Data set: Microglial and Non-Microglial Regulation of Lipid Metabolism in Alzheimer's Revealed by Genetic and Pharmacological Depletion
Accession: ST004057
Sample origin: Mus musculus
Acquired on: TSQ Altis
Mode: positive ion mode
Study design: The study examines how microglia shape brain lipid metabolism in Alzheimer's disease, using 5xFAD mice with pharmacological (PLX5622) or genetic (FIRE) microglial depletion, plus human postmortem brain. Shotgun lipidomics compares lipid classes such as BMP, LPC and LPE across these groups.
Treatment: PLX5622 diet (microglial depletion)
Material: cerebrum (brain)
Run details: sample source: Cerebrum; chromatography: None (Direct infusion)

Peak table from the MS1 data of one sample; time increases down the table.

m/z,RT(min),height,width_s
947.2,6.25,2.0e5,18
926.1,6.25,1.8e5,7
904.8,6.28,2.2e5,12
959.1,6.28,2.0e5,20
955.1,6.28,2.0e5,11
884.9,6.28,2.0e5,4
605.5,6.28,1.9e5,51
662.2,6.28,1.8e5,22
641.8,6.28,1.6e5,10
618.1,6.28,1.5e5,14
904.0,6.28,1.3e5,6
619.0,6.29,2.1e5,15
936.3,6.29,2.1e5,13
964.1,6.29,1.7e5,10
668.1,6.29,1.6e5,6
648.8,6.29,1.4e5,12
875.7,6.31,2.2e5,33
981.1,6.31,2.1e5,40
994.4,6.31,2.1e5,8
947.6,6.31,2.0e5,30
953.8,6.31,2.0e5,24
979.5,6.31,2.0e5,20
946.6,6.31,1.9e5,8
686.0,6.31,1.5e5,11
655.3,6.31,1.5e5,6
996.5,6.32,2.2e5,11
948.8,6.32,2.1e5,10
644.3,6.32,1.5e5,36
615.7,6.33,2.2e5,8
891.0,6.33,2.1e5,23
892.4,6.33,2.0e5,5
952.9,6.36,2.2e5,34
945.6,6.36,2.2e5,10
652.7,6.36,2.1e5,11
603.8,6.36,2.1e5,6
878.2,6.36,2.0e5,14
981.6,6.36,2.0e5,42
919.4,6.36,1.8e5,11
927.1,6.36,1.8e5,18
892.1,6.37,1.8e5,6
954.6,6.37,1.7e5,4
614.4,6.37,1.6e5,14
619.9,6.37,1.4e5,22
944.6,6.39,2.1e5,26
660.8,6.39,1.8e5,27
634.2,6.39,1.5e5,22
715.0,6.40,2.0e5,16
942.4,6.40,2.0e5,4
930.8,6.40,1.9e5,17
677.9,6.40,1.7e5,13
606.0,6.40,1.4e5,10
992.1,6.43,2.1e5,20
643.5,6.43,1.8e5,43
617.1,6.43,1.6e5,19
981.1,6.45,2.2e5,4
956.9,6.45,2.0e5,18
955.1,6.45,1.9e5,5
678.7,6.45,1.7e5,6
993.2,6.47,2.1e5,14
910.0,6.48,1.9e5,7
919.0,6.48,1.9e5,10
954.4,6.48,1.7e5,9
620.7,6.48,1.3e5,11
893.6,6.49,2.0e5,10
609.0,6.49,1.7e5,19
628.7,6.49,1.5e5,5
875.0,6.51,2.1e5,25
650.8,6.51,1.3e5,6
969.9,6.52,2.2e5,8
998.4,6.52,2.1e5,15
665.9,6.52,1.5e5,38
642.7,6.52,1.4e5,25
997.8,6.53,2.2e5,28
888.1,6.53,2.2e5,12
932.9,6.53,2.2e5,32
989.3,6.53,1.9e5,31
626.3,6.53,1.4e5,10
889.0,6.55,2.2e5,9
645.1,6.55,2.1e5,5
920.1,6.55,2.1e5,16
630.5,6.55,2.0e5,25
868.2,6.55,1.9e5,9
610.3,6.55,1.5e5,341
940.2,6.56,2.1e5,12
654.9,6.56,2.1e5,10
668.4,6.56,2.0e5,17
978.2,6.56,2.0e5,14
685.9,6.56,2.0e5,19
663.7,6.56,1.9e5,21
960.0,6.56,1.9e5,10
638.5,6.56,1.7e5,17
649.9,6.56,1.5e5,4
956.5,6.57,2.1e5,10
973.9,6.57,2.1e5,18
991.7,6.57,2.0e5,10
604.1,6.57,2.0e5,13
825.0,6.57,1.9e5,7
635.2,6.57,1.7e5,24
963.2,6.57,1.7e5,8
909.5,6.59,2.2e5,12
